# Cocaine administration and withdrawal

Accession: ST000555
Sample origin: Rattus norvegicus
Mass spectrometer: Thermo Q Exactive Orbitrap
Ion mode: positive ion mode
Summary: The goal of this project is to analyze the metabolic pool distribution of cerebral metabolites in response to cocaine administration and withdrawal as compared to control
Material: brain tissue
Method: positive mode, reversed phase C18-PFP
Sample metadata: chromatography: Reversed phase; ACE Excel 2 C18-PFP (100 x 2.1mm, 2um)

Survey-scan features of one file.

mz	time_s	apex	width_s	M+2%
984.9	175	3.8e4	6	-
828.7	175	3.5e4	2	-
887.5	175	3.2e4	4	-
780.1	175	3.2e4	2	-
952.8	175	3.0e4	4	-
659.3	175	2.9e4	8	-
920.4	175	2.8e4	7	-
978.4	175	2.7e4	4	-
453.9	175	2.7e4	2	-
195.2	175	9.7e4	8	-
972.3	175	8.2e4	4	-
647.6	175	7.9e4	5	-
865.4	175	7.8e4	3	-
727.0	175	7.0e4	2	-
690.4	175	5.5e4	5	-
747.9	175	5.4e4	3	-
236.1	175	4.0e4	2	-
965.8	175	4.0e4	2	-
750.5	175	3.7e4	4	-
672.6	175	3.4e4	4	-
620.9	175	3.3e4	7	-
730.6	175	2.8e4	4	-
896.5	175	2.7e4	5	-
740.1	176	1.1e5	2	-
513.7	176	8.0e4	3	-
142.2	176	7.6e4	2	-
863.0	176	5.7e4	2	-
788.2	176	4.7e4	2	-
212.3	176	4.5e4	3	-
740.8	176	4.1e4	3	-
873.1	176	3.5e4	6	-
671.7	176	3.2e4	6	-
721.6	176	3.2e4	8	-
764.4	176	3.0e4	4	-
803.7	176	2.9e4	2	-
893.6	176	2.9e4	9	-
809.9	176	2.8e4	3	-
745.8	176	8.1e4	2	-
705.4	176	7.2e4	2	-
647.4	176	6.4e4	4	-
752.6	176	6.0e4	3	-
614.6	176	5.8e4	5	-
703.9	176	5.7e4	3	-
210.0	176	5.4e4	16	-
893.0	176	5.0e4	3	-
605.4	176	4.5e4	5	-
918.3	176	4.5e4	5	-
849.6	176	4.3e4	7	-
863.6	176	4.3e4	3	-
770.1	176	3.7e4	2	-
525.2	176	3.1e4	3	-
777.0	176	2.9e4	4	-
500.3	176	2.9e4	2	-
960.6	176	2.7e4	2	-
648.5	176	1.1e5	2	-
613.5	176	8.9e4	4	-
657.1	176	8.1e4	5	-
714.8	176	8.0e4	3	-
747.5	176	7.7e4	2	-
233.1	176	6.6e4	3	-
934.3	176	5.8e4	3	-
882.9	176	5.7e4	2	-
994.4	176	5.4e4	3	-
891.1	176	5.3e4	3	-
250.1	176	4.9e4	2	-
895.0	176	4.7e4	2	-
941.8	176	4.5e4	3	-
686.6	176	4.4e4	2	-
783.8	176	4.2e4	5	-
614.2	176	4.2e4	6	-
814.8	176	4.2e4	4	-
741.5	176	4.1e4	4	-
415.3	176	3.9e4	2	-
725.6	176	3.9e4	4	-
948.1	176	3.8e4	2	-
765.1	176	3.7e4	5	-
773.4	176	3.5e4	4	-
982.2	176	3.0e4	4	-
823.5	176	2.8e4	4	-
858.2	176	2.8e4	3	-
612.5	177	1.2e5	4	-
734.7	177	1.1e5	4	-
653.7	177	8.1e4	2	-
746.2	177	7.3e4	4	-
875.9	177	6.6e4	4	-
664.3	177	6.2e4	3	-
875.2	177	6.1e4	3	-
846.1	177	5.9e4	4	-
663.4	177	5.9e4	4	-
631.1	177	5.6e4	2	-
610.2	177	5.3e4	3	-
643.9	177	5.1e4	7	-
754.4	177	4.9e4	3	-
917.8	177	4.5e4	3	-
666.5	177	4.4e4	4	-
437.4	177	4.1e4	2	-
885.2	177	3.9e4	4	-
719.0	177	3.7e4	3	-
608.0	177	3.7e4	4	-
888.3	177	3.4e4	2	-
